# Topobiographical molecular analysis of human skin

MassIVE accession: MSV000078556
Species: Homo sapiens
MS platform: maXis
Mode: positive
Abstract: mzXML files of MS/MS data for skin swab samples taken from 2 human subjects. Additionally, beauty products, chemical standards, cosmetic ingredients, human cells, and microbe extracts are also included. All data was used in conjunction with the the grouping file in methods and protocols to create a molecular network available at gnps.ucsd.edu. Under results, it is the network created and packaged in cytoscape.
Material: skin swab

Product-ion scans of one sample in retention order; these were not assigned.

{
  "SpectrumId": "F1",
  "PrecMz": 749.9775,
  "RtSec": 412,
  "x": [117.0905, 133.0842, 155.0704, 243.1248, 283.2623, 284.2663, 305.1582, 708.9137, 738.9800, 739.4880, 741.4686, 742.4653, 746.5565, 747.4969, 747.5671, 748.0012, 748.2102, 749.9760],
  "abundance": [68, 138, 73, 95, 996, 385, 103, 100, 106, 139, 133, 61, 159, 618, 216, 538, 60, 999]
}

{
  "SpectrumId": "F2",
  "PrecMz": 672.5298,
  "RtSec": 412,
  "x": [158.1407, 173.1526, 195.1499, 221.1377, 226.0264, 231.1950, 239.2373, 283.2602, 284.2623, 290.2446, 392.2461, 405.3228, 417.2545, 525.6584, 554.3188, 584.8933, 655.4960, 672.5222],
  "abundance": [80, 233, 87, 115, 80, 111, 80, 292, 104, 84, 97, 84, 101, 80, 80, 90, 108, 999]
}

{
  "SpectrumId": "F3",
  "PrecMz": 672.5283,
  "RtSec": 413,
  "x": [115.1099, 133.0841, 173.1532, 175.1404, 231.1947, 233.1752, 281.2412, 283.2631, 287.1420, 289.2342, 291.2164, 309.2769, 447.2849, 526.2373, 591.2863, 655.4952, 656.5030, 672.5204],
  "abundance": [237, 120, 360, 130, 110, 140, 65, 257, 85, 147, 85, 65, 62, 70, 62, 207, 75, 999]
}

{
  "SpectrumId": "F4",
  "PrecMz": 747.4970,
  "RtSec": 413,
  "x": [133.0866, 177.1147, 199.0987, 243.1197, 283.2634, 284.2648, 287.1461, 338.0940, 371.2211, 437.2209, 481.2586, 704.3907, 738.9811, 739.5007, 741.4689, 742.4782, 745.4391, 747.4952],
  "abundance": [123, 48, 53, 45, 999, 135, 51, 43, 51, 50, 54, 43, 109, 66, 53, 51, 56, 509]
}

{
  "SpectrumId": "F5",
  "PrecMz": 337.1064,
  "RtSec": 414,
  "x": [179.1789, 335.2665, 337.1029],
  "abundance": [70, 64, 999]
}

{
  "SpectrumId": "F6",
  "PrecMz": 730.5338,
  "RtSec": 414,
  "x": [133.0845, 255.2298, 283.2618, 284.2671, 287.1454, 327.2875, 371.2229, 393.2111, 481.2861, 588.4226, 719.4461, 719.9485, 720.4451, 727.4300, 727.9584, 728.4665, 728.9585, 730.5310],
  "abundance": [97, 233, 999, 99, 99, 78, 78, 102, 84, 78, 118, 81, 94, 94, 152, 358, 102, 246]
}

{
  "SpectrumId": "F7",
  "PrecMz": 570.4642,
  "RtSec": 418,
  "x": [115.1110, 133.0847, 134.0891, 177.1150, 239.1696, 271.2654, 283.2605, 315.2869, 371.2293, 421.3560, 448.4040, 487.3558, 488.3670, 489.3696, 504.7471, 553.4306, 554.4349, 570.4568],
  "abundance": [82, 146, 85, 95, 95, 163, 122, 166, 394, 88, 95, 146, 102, 116, 78, 890, 336, 999]
}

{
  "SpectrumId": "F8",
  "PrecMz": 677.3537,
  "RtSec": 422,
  "x": [149.0228, 239.0885, 283.2602, 337.1055, 339.1136, 365.1373, 365.1822, 415.2831, 557.4047, 558.4024, 559.4157, 597.3453, 597.4473, 629.4177, 643.3102, 674.5006, 675.4654, 677.3518],
  "abundance": [111, 126, 153, 133, 88, 305, 92, 92, 160, 225, 88, 92, 183, 118, 88, 88, 88, 999]
}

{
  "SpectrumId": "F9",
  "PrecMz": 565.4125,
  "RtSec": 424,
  "x": [134.0876, 177.1153, 273.6938, 293.2124, 318.0878, 377.2195, 383.7401, 506.3698, 513.8779, 514.3734, 517.8580, 518.7932, 519.3354, 519.4001, 556.8976, 557.3934, 559.8815, 565.4109],
  "abundance": [66, 74, 63, 88, 74, 74, 66, 66, 69, 69, 69, 63, 110, 66, 112, 112, 74, 999]
}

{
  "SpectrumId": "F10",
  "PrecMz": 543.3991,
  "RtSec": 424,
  "x": [124.0782, 177.1108, 244.1580, 273.6938, 350.7866, 393.7950, 471.5605, 493.3633, 494.8420, 495.3423, 497.8074, 525.2982, 531.9676, 534.8812, 536.3848, 537.3591, 537.8723, 543.3994],
  "abundance": [93, 168, 89, 93, 97, 93, 93, 97, 201, 142, 104, 175, 97, 406, 175, 116, 138, 999]
}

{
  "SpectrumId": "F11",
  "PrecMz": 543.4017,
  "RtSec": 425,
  "x": [124.0795, 133.0854, 177.1134, 221.1339, 285.2765, 494.8402, 495.3350, 497.3209, 498.9923, 525.2905, 527.3734, 534.8820, 535.3863, 535.8885, 536.4123, 537.3655, 537.8616, 543.3986],
  "abundance": [50, 53, 125, 66, 88, 79, 74, 107, 57, 55, 61, 353, 92, 57, 52, 79, 140, 999]
}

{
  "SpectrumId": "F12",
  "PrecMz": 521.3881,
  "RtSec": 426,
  "x": [133.0856, 221.1304, 285.2800, 289.1583, 365.1271, 414.7605, 472.8316, 473.3284, 507.4979, 510.3460, 512.8715, 513.3712, 513.8148, 513.8716, 515.3520, 515.8511, 518.9698, 521.3817],
  "abundance": [152, 101, 81, 98, 90, 146, 185, 90, 107, 84, 659, 326, 84, 154, 225, 199, 79, 999]
}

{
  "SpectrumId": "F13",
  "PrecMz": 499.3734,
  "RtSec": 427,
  "x": [117.0947, 133.0832, 144.0767, 177.1117, 210.1130, 221.1369, 264.2026, 285.2755, 385.2403, 395.2243, 454.8259, 490.8600, 491.3644, 491.8561, 493.3318, 493.8345, 494.3424, 499.3710],
  "abundance": [100, 79, 68, 106, 92, 71, 73, 92, 73, 160, 90, 719, 356, 73, 391, 106, 103, 999]
}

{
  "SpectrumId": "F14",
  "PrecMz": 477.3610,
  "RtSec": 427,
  "x": [133.0822, 232.1272, 286.2074, 320.1760, 320.2899, 334.6989, 362.2193, 371.2305, 373.2103, 431.2805, 463.2448, 468.8455, 469.3462, 470.3503, 471.3189, 471.8244, 472.2988, 477.3571],
  "abundance": [134, 79, 86, 82, 79, 89, 89, 82, 213, 82, 124, 999, 302, 137, 395, 196, 82, 779]
}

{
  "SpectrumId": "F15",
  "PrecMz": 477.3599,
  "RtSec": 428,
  "x": [124.0781, 133.0829, 177.1103, 362.2276, 370.7365, 371.2285, 371.8034, 373.2155, 451.3556, 468.1599, 468.8443, 469.3461, 469.8446, 469.8759, 470.3433, 471.3204, 471.8267, 477.3578],
  "abundance": [90, 104, 226, 171, 146, 118, 97, 97, 111, 94, 836, 581, 327, 118, 136, 554, 258, 999]
}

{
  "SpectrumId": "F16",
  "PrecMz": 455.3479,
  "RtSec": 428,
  "x": [125.1434, 177.1091, 188.0989, 197.2271, 254.1463, 298.1729, 330.2379, 340.2123, 348.7227, 351.2034, 446.8328, 447.3310, 447.8313, 449.3111, 449.8128, 449.9966, 453.2861, 455.3471],
  "abundance": [97, 89, 93, 93, 89, 93, 97, 142, 110, 187, 999, 455, 126, 345, 199, 97, 97, 390]
}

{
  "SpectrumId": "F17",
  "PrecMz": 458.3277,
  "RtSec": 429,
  "x": [133.0877, 199.1276, 319.2481, 340.7075, 341.7079, 351.2043, 351.7018, 446.8243, 447.3388, 447.8314, 448.3364, 449.3073, 449.8080, 450.3158, 455.3163, 455.3454, 455.8435, 458.3269],
  "abundance": [119, 114, 110, 157, 119, 296, 190, 241, 275, 174, 169, 999, 326, 245, 131, 245, 182, 296]
}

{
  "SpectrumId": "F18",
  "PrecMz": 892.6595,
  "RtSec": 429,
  "x": [177.1107, 184.1040, 221.1442, 265.1734, 283.2656, 311.2905, 353.7049, 362.7017, 365.1320, 394.8020, 432.8424, 485.2894, 708.0792, 875.6304, 876.6342, 885.0727, 885.5928, 892.6545],
  "abundance": [54, 30, 41, 37, 30, 33, 37, 29, 30, 32, 29, 29, 30, 88, 70, 47, 49, 999]
}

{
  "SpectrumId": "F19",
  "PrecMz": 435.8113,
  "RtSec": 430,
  "x": [133.0834, 146.0956, 199.1217, 276.1564, 326.7081, 329.1890, 329.7020, 340.1920, 424.8136, 425.3206, 425.8127, 426.3248, 427.2941, 427.7953, 428.3164, 433.3287, 433.8293, 435.8086],
  "abundance": [105, 87, 87, 91, 192, 175, 91, 101, 325, 230, 154, 126, 999, 311, 143, 136, 119, 475]
}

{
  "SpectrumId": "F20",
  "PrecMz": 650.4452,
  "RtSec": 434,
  "x": [131.0719, 133.0880, 166.0943, 177.1138, 283.2634, 284.2669, 287.1468, 311.2905, 337.1031, 481.2575, 641.9194, 642.0613, 642.9270, 643.7234, 647.4232, 648.0770, 648.4206, 650.4387],
  "abundance": [79, 150, 79, 155, 999, 191, 82, 76, 338, 76, 117, 120, 114, 79, 180, 73, 112, 637]
}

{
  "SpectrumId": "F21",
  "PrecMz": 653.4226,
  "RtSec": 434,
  "x": [111.0435, 133.0867, 283.2621, 284.2661, 285.2702, 305.1552, 337.1051, 338.1074, 478.2935, 525.2845, 570.6283, 641.9233, 642.9267, 644.9100, 650.4407, 650.9427, 651.4443, 653.4163],
  "abundance": [132, 174, 921, 232, 171, 103, 470, 103, 90, 100, 129, 151, 84, 97, 999, 612, 345, 693]
}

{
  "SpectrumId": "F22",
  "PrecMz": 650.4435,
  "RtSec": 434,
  "x": [133.0875, 177.1092, 283.2625, 284.2661, 311.2934, 312.2981, 337.1037, 338.1052, 365.1288, 379.3439, 567.2979, 642.4332, 643.7167, 647.4181, 647.7490, 648.0904, 648.4108, 650.4379],
  "abundance": [128, 86, 520, 239, 121, 94, 481, 205, 76, 76, 76, 89, 81, 158, 104, 210, 96, 999]
}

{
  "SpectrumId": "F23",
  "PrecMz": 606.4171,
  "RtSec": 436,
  "x": [131.0728, 133.0862, 261.1316, 283.2633, 284.2658, 311.2920, 332.7415, 337.1057, 597.8959, 598.0480, 598.4037, 598.9028, 600.3792, 603.4013, 604.0693, 604.4027, 604.6890, 606.4119],
  "abundance": [43, 48, 36, 567, 135, 36, 30, 73, 60, 42, 80, 50, 91, 33, 31, 46, 32, 999]
}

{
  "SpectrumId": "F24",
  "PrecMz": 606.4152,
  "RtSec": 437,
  "x": [133.0871, 155.0706, 283.2631, 284.2664, 285.2690, 327.2844, 492.9713, 523.2684, 597.7158, 597.9001, 598.0515, 598.4016, 600.3780, 601.3813, 603.7305, 604.2120, 604.3887, 606.4129],
  "abundance": [54, 45, 691, 204, 47, 47, 44, 53, 59, 92, 47, 159, 65, 47, 68, 65, 73, 999]
}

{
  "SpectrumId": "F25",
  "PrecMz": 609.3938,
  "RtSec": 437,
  "x": [113.0591, 133.0855, 199.0915, 221.1423, 263.1539, 281.2428, 283.2631, 284.2679, 391.1919, 590.5766, 598.4037, 600.3773, 600.8896, 601.3807, 606.4139, 606.9150, 607.4125, 609.3939],
  "abundance": [81, 117, 69, 54, 52, 54, 977, 218, 61, 57, 119, 127, 83, 69, 484, 654, 361, 999]
}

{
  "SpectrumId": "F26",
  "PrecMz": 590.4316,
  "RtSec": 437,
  "x": [283.2623, 284.2648, 285.2661, 311.2928, 318.6735, 340.6807, 352.2072, 371.7504, 415.7697, 525.2968, 570.4343, 578.8689, 579.3745, 579.8723, 586.8788, 587.3755, 588.3921, 590.4343],
  "abundance": [774, 245, 146, 202, 70, 73, 88, 70, 67, 70, 67, 96, 88, 108, 105, 187, 79, 999]
}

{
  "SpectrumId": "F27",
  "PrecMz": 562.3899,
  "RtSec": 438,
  "x": [109.1024, 111.0442, 133.0848, 155.0743, 283.2622, 284.2663, 285.2646, 543.3730, 545.8555, 553.8734, 553.9398, 554.3739, 554.8802, 555.6678, 556.3502, 556.8520, 557.3536, 562.3879],
  "abundance": [36, 42, 125, 45, 856, 190, 36, 36, 38, 407, 34, 263, 99, 81, 174, 139, 65, 999]
}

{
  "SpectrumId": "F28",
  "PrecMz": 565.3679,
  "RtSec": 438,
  "x": [95.0845, 111.0456, 177.1062, 282.1243, 283.2627, 284.2646, 307.1871, 543.3129, 553.8674, 554.3741, 554.8746, 556.3529, 556.8517, 557.3574, 562.3853, 562.8901, 563.3890, 565.3652],
  "abundance": [58, 50, 42, 35, 999, 201, 35, 36, 162, 172, 104, 177, 113, 53, 429, 453, 275, 598]
}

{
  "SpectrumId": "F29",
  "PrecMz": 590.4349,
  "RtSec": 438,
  "x": [135.0887, 230.1098, 232.1319, 234.0838, 240.2594, 283.2630, 284.2658, 311.2929, 459.2468, 578.8553, 579.3676, 579.4148, 586.9025, 587.3848, 587.4778, 587.8530, 588.4618, 590.4314],
  "abundance": [122, 143, 137, 137, 132, 856, 338, 201, 217, 132, 122, 137, 233, 137, 132, 127, 143, 999]
}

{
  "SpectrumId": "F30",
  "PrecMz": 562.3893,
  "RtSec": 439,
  "x": [99.0463, 125.0679, 133.0848, 155.0694, 274.1314, 283.2629, 284.2655, 365.1428, 416.3654, 463.2475, 538.3837, 553.8749, 554.3754, 555.4191, 555.6862, 556.3483, 556.8531, 562.3869],
  "abundance": [70, 58, 97, 49, 60, 999, 239, 66, 54, 51, 54, 356, 222, 56, 54, 144, 64, 770]
}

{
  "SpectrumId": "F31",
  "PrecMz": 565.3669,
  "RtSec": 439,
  "x": [111.0414, 118.0930, 155.0742, 214.1584, 254.8728, 283.2637, 284.2662, 285.2653, 327.2912, 553.8714, 554.3716, 554.8712, 556.3509, 557.3419, 562.3837, 562.8922, 563.3932, 565.3649],
  "abundance": [82, 89, 95, 92, 95, 951, 320, 102, 99, 269, 259, 133, 252, 133, 736, 784, 358, 999]
}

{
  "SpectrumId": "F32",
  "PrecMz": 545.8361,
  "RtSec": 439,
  "x": [110.1069, 186.9419, 283.2626, 284.2657, 285.2589, 296.1537, 311.2845, 371.2441, 534.3406, 534.8387, 535.3420, 535.8340, 542.4556, 542.8496, 543.3528, 543.4128, 543.8563, 545.8295],
  "abundance": [71, 81, 999, 245, 96, 74, 74, 74, 407, 329, 146, 115, 78, 897, 664, 121, 590, 664]
}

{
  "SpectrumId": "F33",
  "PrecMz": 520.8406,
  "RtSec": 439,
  "x": [113.0575, 177.1129, 216.0830, 217.0924, 263.1438, 283.2619, 284.2675, 373.1850, 393.2057, 509.8469, 510.3495, 510.8465, 511.3840, 512.3292, 512.8231, 518.3613, 518.8613, 520.8354],
  "abundance": [43, 47, 49, 65, 49, 999, 297, 52, 84, 256, 155, 78, 45, 105, 95, 198, 151, 478]
}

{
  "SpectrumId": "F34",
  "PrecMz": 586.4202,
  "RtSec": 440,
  "x": [133.0863, 221.1390, 283.2616, 284.2675, 311.2900, 312.3034, 365.1440, 473.2716, 560.2322, 577.9056, 578.4014, 578.9023, 580.3891, 583.8843, 584.4017, 584.4669, 584.9034, 586.4146],
  "abundance": [91, 62, 999, 174, 53, 48, 53, 55, 48, 84, 68, 64, 53, 57, 157, 220, 48, 829]
}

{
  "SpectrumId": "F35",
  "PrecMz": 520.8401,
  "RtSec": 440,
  "x": [133.0849, 177.1146, 216.0831, 283.2620, 284.2657, 285.2681, 327.2986, 391.1958, 509.8479, 510.3494, 510.8541, 512.3244, 512.8287, 513.3269, 517.3453, 518.3600, 518.8647, 520.8380],
  "abundance": [54, 41, 37, 999, 255, 44, 38, 64, 353, 197, 87, 324, 242, 90, 51, 423, 262, 807]
}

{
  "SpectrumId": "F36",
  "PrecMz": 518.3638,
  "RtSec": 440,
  "x": [109.0995, 133.0873, 239.2330, 283.2621, 284.2678, 382.2267, 415.2629, 415.7720, 437.2837, 463.2521, 509.8441, 509.9421, 510.3462, 510.8521, 512.3228, 512.4865, 512.8224, 518.3605],
  "abundance": [62, 67, 55, 999, 269, 48, 48, 46, 53, 50, 361, 44, 296, 96, 274, 44, 125, 551]
}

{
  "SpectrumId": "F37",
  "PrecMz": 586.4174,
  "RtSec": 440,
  "x": [133.0862, 145.0929, 261.1836, 283.2633, 284.2703, 285.2662, 311.2947, 393.2076, 558.8312, 563.0031, 577.9017, 578.4059, 580.4111, 580.8933, 583.8870, 584.4035, 584.8983, 586.4158],
  "abundance": [70, 68, 61, 999, 224, 70, 149, 56, 58, 58, 336, 61, 84, 93, 86, 89, 58, 504]
}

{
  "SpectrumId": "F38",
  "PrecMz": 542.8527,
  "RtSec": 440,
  "x": [133.0583, 177.1066, 193.1194, 196.0898, 283.2639, 284.2692, 308.8445, 311.2910, 329.2979, 520.8514, 531.8682, 532.3611, 533.8726, 534.3410, 540.3745, 540.4421, 540.8735, 542.8526],
  "abundance": [82, 86, 82, 89, 999, 193, 93, 86, 146, 82, 132, 342, 100, 567, 724, 350, 432, 760]
}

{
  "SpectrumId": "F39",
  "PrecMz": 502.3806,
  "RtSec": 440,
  "x": [122.9933, 133.0868, 134.0929, 136.9204, 151.1491, 153.0839, 177.1121, 199.0970, 199.1306, 208.1007, 283.2626, 284.2650, 304.1456, 305.1520, 320.6782, 365.1328, 463.8171, 502.3764],
  "abundance": [63, 73, 66, 66, 60, 63, 76, 73, 79, 73, 999, 70, 76, 63, 79, 98, 85, 648]
}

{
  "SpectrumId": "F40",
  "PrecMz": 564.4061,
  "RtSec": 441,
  "x": [204.1571, 221.1342, 283.2621, 284.2649, 285.2706, 363.7361, 415.3034, 480.6621, 487.2973, 509.2397, 517.6302, 555.8920, 556.3904, 556.8929, 558.3618, 558.7255, 559.0239, 564.4020],
  "abundance": [40, 43, 720, 267, 58, 34, 52, 34, 35, 44, 34, 237, 172, 141, 55, 44, 34, 999]
}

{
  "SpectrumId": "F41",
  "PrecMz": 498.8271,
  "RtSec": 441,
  "x": [133.0872, 283.1693, 283.2625, 284.2658, 315.6742, 479.3901, 480.3987, 481.3979, 487.8340, 488.3392, 488.8369, 489.3359, 490.3076, 491.3193, 496.3490, 496.4191, 496.8530, 498.8212],
  "abundance": [94, 65, 999, 201, 61, 166, 69, 73, 109, 115, 71, 105, 464, 109, 134, 311, 162, 388]
}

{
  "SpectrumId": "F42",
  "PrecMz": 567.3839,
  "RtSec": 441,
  "x": [133.0858, 233.1994, 283.2619, 284.2664, 289.1652, 317.7051, 328.7606, 333.7978, 555.8915, 556.3934, 556.8861, 557.4455, 558.3708, 558.8674, 564.4029, 564.9049, 565.4052, 567.3827],
  "abundance": [95, 67, 999, 385, 60, 60, 58, 60, 100, 123, 102, 58, 158, 79, 593, 294, 390, 660]
}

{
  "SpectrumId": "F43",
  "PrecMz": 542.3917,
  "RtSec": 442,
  "x": [95.0840, 133.0838, 239.2427, 283.2636, 284.2646, 295.6820, 331.1658, 333.1913, 416.3494, 533.8802, 534.3809, 534.8862, 535.3870, 536.3549, 536.8560, 537.3434, 540.4384, 542.3885],
  "abundance": [47, 71, 53, 999, 332, 36, 47, 41, 43, 425, 173, 59, 66, 146, 100, 73, 50, 888]
}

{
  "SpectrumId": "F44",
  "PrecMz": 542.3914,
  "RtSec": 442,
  "x": [133.0886, 265.1604, 283.2627, 284.2659, 311.2937, 317.7229, 414.7648, 533.8773, 534.3777, 534.8801, 535.3732, 536.3513, 536.8558, 537.3579, 539.0090, 540.3965, 540.4414, 542.3892],
  "abundance": [55, 39, 879, 162, 29, 30, 47, 340, 82, 63, 34, 136, 63, 49, 44, 31, 31, 999]
}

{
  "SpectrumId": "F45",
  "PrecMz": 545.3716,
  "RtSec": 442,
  "x": [133.0886, 283.2620, 284.2653, 285.2579, 311.2929, 330.1717, 377.2145, 533.8686, 534.3739, 534.8762, 535.3812, 536.3566, 536.8478, 537.6879, 542.3879, 542.8896, 543.3901, 545.3655],
  "abundance": [87, 999, 465, 74, 58, 56, 56, 190, 136, 141, 89, 141, 141, 60, 579, 440, 118, 674]
}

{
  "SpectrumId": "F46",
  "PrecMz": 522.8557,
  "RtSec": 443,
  "x": [133.0869, 177.1099, 263.1544, 265.1645, 283.2622, 284.2671, 377.2120, 415.3319, 511.8654, 512.3653, 512.8679, 514.3418, 514.8435, 515.3325, 520.3787, 520.8766, 521.2066, 522.8543],
  "abundance": [77, 35, 32, 61, 999, 198, 35, 44, 156, 67, 76, 163, 93, 33, 300, 258, 33, 757]
}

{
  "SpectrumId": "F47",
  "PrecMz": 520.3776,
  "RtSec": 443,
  "x": [133.0857, 283.2624, 284.2640, 377.2201, 381.3256, 384.2508, 421.2401, 422.9229, 503.8651, 509.3535, 511.8620, 512.3640, 512.8641, 513.3716, 514.3407, 514.8450, 515.8515, 520.3768],
  "abundance": [67, 999, 270, 39, 37, 35, 38, 37, 34, 38, 291, 183, 169, 66, 200, 140, 49, 561]
}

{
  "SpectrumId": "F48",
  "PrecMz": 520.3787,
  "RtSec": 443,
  "x": [95.0898, 133.0853, 177.1149, 232.1320, 243.1503, 283.2630, 284.2656, 327.2915, 333.1857, 509.8435, 511.8654, 512.3630, 512.8662, 514.3420, 514.8395, 515.3422, 516.9658, 520.3768],
  "abundance": [28, 64, 38, 23, 25, 999, 231, 23, 35, 26, 370, 289, 145, 134, 110, 63, 24, 716]
}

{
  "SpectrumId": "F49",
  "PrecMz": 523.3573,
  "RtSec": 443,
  "x": [95.0879, 133.0885, 283.2622, 284.2651, 285.2697, 377.2185, 511.8679, 512.3638, 512.8666, 513.3779, 514.3452, 514.8452, 520.3784, 520.8242, 520.8783, 521.2065, 521.3784, 523.3542],
  "abundance": [37, 53, 999, 211, 52, 38, 214, 125, 109, 51, 263, 92, 433, 37, 321, 43, 109, 377]
}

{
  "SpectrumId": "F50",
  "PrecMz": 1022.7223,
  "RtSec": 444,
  "x": [117.0906, 277.1355, 283.2645, 284.2645, 287.1470, 302.8123, 306.1462, 373.9924, 397.1957, 452.9332, 592.2058, 597.7343, 655.3224, 674.1808, 928.7916, 979.4527, 1005.6917, 1022.7237],
  "abundance": [63, 66, 999, 166, 73, 63, 103, 70, 103, 63, 80, 76, 66, 66, 73, 90, 146, 747]
}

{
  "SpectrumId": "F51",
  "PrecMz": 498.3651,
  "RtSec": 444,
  "x": [133.0868, 177.1145, 221.1440, 239.2315, 254.1416, 276.1479, 283.2626, 284.2658, 285.2678, 489.8500, 490.3513, 490.8478, 491.3466, 492.3277, 492.8284, 493.3310, 496.4137, 498.3618],
  "abundance": [73, 61, 33, 34, 47, 55, 999, 233, 34, 424, 305, 151, 42, 383, 231, 39, 36, 508]
}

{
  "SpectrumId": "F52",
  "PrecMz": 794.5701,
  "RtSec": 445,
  "x": [174.1557, 180.9988, 195.1500, 233.2013, 283.2660, 293.2502, 311.2985, 334.9358, 347.2101, 487.7760, 505.3466, 563.3902, 775.4503, 790.6100, 791.0522, 791.6075, 792.6158, 794.5682],
  "abundance": [64, 34, 32, 32, 129, 30, 43, 40, 38, 35, 48, 48, 48, 59, 36, 75, 44, 999]
}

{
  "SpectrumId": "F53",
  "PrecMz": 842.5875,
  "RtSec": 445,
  "x": [99.0444, 109.1037, 133.0904, 177.1082, 253.1082, 283.2622, 284.2654, 349.1838, 415.3319, 486.8719, 527.0226, 675.4617, 744.4358, 786.6185, 825.5623, 826.5608, 828.5671, 842.5801],
  "abundance": [114, 76, 69, 69, 76, 999, 323, 73, 111, 73, 69, 69, 76, 83, 191, 73, 83, 975]
}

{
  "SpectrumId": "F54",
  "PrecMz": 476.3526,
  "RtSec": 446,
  "x": [133.0867, 151.1468, 273.7041, 276.1548, 283.2632, 283.3069, 284.2671, 298.1735, 329.2369, 447.0710, 467.8342, 468.3362, 468.8435, 470.3130, 470.8182, 470.8662, 471.3323, 476.3492],
  "abundance": [102, 56, 56, 90, 999, 63, 196, 56, 61, 61, 461, 255, 153, 902, 291, 63, 70, 402]
}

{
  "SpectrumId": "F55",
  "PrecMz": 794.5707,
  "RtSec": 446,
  "x": [95.0453, 115.1090, 174.0640, 253.0293, 271.1838, 283.2590, 337.1118, 369.2542, 371.2424, 515.8997, 621.1208, 718.3857, 719.4778, 788.5327, 790.6132, 791.6188, 792.8695, 794.5654],
  "abundance": [40, 62, 38, 49, 44, 243, 40, 62, 40, 38, 53, 40, 40, 48, 53, 55, 48, 999]
}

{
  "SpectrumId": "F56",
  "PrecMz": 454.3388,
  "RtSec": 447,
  "x": [133.0858, 196.0873, 215.0645, 283.2632, 284.2681, 286.8473, 341.7048, 369.0107, 413.2722, 437.3255, 445.8210, 446.3233, 446.8258, 448.3035, 448.7961, 448.8256, 449.8076, 454.3401],
  "abundance": [117, 97, 101, 999, 109, 93, 93, 101, 109, 101, 165, 230, 97, 274, 141, 161, 105, 362]
}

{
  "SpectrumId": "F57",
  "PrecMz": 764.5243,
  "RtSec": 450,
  "x": [164.0274, 213.2197, 283.2596, 284.2584, 285.2652, 311.2972, 334.0084, 353.9702, 409.7509, 410.1655, 423.9742, 507.2781, 596.1795, 653.8113, 738.4100, 760.4697, 762.1642, 764.5193],
  "abundance": [87, 69, 87, 69, 105, 112, 69, 94, 69, 76, 83, 126, 76, 108, 76, 69, 76, 999]
}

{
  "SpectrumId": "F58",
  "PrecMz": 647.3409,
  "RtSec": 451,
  "x": [133.0858, 138.0090, 166.0888, 212.8512, 226.9480, 237.1202, 265.1021, 278.6898, 281.1780, 287.1435, 294.2041, 337.1027, 359.7693, 391.2702, 451.1112, 527.3932, 645.4492, 647.3392],
  "abundance": [72, 72, 96, 86, 65, 65, 124, 79, 86, 76, 89, 199, 76, 72, 82, 103, 189, 999]
}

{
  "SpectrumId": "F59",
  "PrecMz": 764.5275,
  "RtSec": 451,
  "x": [133.0878, 221.1303, 232.1289, 251.0752, 283.2607, 311.2997, 365.1391, 370.0309, 661.7609, 668.7350, 743.5344, 755.4936, 760.5803, 761.5278, 761.5751, 762.5676, 764.5247],
  "abundance": [173, 173, 209, 236, 173, 154, 191, 209, 173, 182, 118, 191, 281, 173, 300, 136, 999]
}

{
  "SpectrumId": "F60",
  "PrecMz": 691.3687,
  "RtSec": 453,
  "x": [133.0850, 179.0861, 199.1307, 210.1133, 211.1174, 255.0763, 319.7655, 344.2454, 421.2443, 571.4207, 572.4289, 611.4692, 672.4630, 680.4522, 680.9799, 681.5522, 686.4660, 691.3686],
  "abundance": [88, 69, 80, 58, 58, 63, 86, 69, 77, 190, 63, 105, 63, 61, 135, 61, 61, 999]
}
